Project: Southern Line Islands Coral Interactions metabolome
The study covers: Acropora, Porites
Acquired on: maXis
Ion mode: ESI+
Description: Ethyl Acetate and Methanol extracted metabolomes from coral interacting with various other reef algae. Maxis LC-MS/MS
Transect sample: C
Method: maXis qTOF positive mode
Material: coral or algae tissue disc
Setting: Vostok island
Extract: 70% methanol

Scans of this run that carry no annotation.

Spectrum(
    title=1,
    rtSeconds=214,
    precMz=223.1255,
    mz_values=[53.945,104.018,116.949,116.983,120.971,134.963,138.981,146.081,148.967,151.000,152.973,161.934,166.979,170.988,175.008,180.970,194.990,210.036],
    intensity_values=[28,42,20,35,69,39,100,35,50,36,34,30,28,36,36,37,26,39]
)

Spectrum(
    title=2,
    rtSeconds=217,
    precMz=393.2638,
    mz_values=[149.042,214.925,219.053,220.937,241.146,246.060,248.097,275.069,278.938,281.914,284.272,285.892,289.901,326.945,330.094,337.915,359.304,393.267],
    intensity_values=[29,15,18,18,17,14,18,11,13,13,12,15,16,13,15,14,14,100]
)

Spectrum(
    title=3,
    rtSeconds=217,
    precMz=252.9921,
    mz_values=[120.971,137.980,142.982,145.014,158.954,170.985,182.979,198.960,200.915,202.921,206.069,206.961,208.959,216.970,218.977,226.951,234.983,236.993],
    intensity_values=[34,44,45,43,34,38,30,34,38,38,34,36,42,38,35,31,100,32]
)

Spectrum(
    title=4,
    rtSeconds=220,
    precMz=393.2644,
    mz_values=[97.040,132.097,149.042,214.756,216.003,229.088,232.957,233.140,279.227,285.226,292.952,294.976,299.685,304.938,311.880,335.953,365.267,393.262],
    intensity_values=[35,27,64,25,36,36,36,36,33,32,29,41,27,27,32,26,31,100]
)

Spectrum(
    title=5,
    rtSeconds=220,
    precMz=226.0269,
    mz_values=[101.963,116.944,116.981,138.980,156.957,156.996,160.942,167.935,169.979,173.952,175.008,175.953,180.978,182.973,183.971,184.993,192.902,203.965],
    intensity_values=[46,35,54,100,41,44,36,39,47,38,45,55,36,48,37,93,37,43]
)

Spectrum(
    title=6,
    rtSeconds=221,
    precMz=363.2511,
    mz_values=[194.931,222.900,224.084,233.249,234.134,234.985,236.954,240.966,265.906,266.891,276.937,282.901,287.949,294.925,305.199,319.958,330.926,363.251],
    intensity_values=[11,28,47,20,38,51,33,40,18,36,54,48,47,48,31,38,42,100]
)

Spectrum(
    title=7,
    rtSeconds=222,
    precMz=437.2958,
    mz_values=[147.131,185.069,249.890,261.948,291.163,295.924,317.104,322.890,322.937,327.885,336.935,337.915,341.040,348.048,355.684,361.333,405.264,437.293],
    intensity_values=[63,56,65,98,55,58,53,92,81,58,73,87,61,69,68,65,71,100]
)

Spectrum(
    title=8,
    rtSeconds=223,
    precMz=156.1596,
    mz_values=[88.963,97.970,106.980,110.030,112.131,117.071,130.093,134.957,142.085,146.938],
    intensity_values=[47,42,100,20,58,66,49,46,35,17]
)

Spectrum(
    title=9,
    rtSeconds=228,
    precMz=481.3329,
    mz_values=[104.124,160.004,167.830,179.133,229.190,242.225,264.134,287.115,292.881,324.011,326.894,329.975,334.903,391.341,415.425,443.881,468.907,481.334],
    intensity_values=[16,13,13,12,15,13,16,12,13,13,13,11,14,12,13,16,12,100]
)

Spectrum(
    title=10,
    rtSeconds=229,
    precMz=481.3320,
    mz_values=[120.095,123.056,133.103,313.256,346.972,367.920,373.250,376.889,382.213,385.911,386.885,388.260,393.435,396.334,412.016,428.393,477.915,481.332],
    intensity_values=[7,6,9,6,6,8,6,9,6,8,10,9,9,11,7,9,7,100]
)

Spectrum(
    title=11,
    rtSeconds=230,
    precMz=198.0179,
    mz_values=[79.061,96.062,116.992,118.963,120.971,122.964,128.940,134.961,138.974,140.978,153.165,156.985,158.977,166.998,168.124,174.998,176.988,193.005],
    intensity_values=[39,27,23,27,42,77,23,31,100,23,32,52,28,32,33,52,58,35]
)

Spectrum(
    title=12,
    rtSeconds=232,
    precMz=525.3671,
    mz_values=[89.072,109.078,164.944,167.165,199.105,212.168,284.897,328.862,338.860,340.044,340.290,347.124,367.035,415.859,425.247,441.908,461.036,525.362],
    intensity_values=[11,12,15,10,12,10,12,10,15,9,10,9,10,16,12,10,10,100]
)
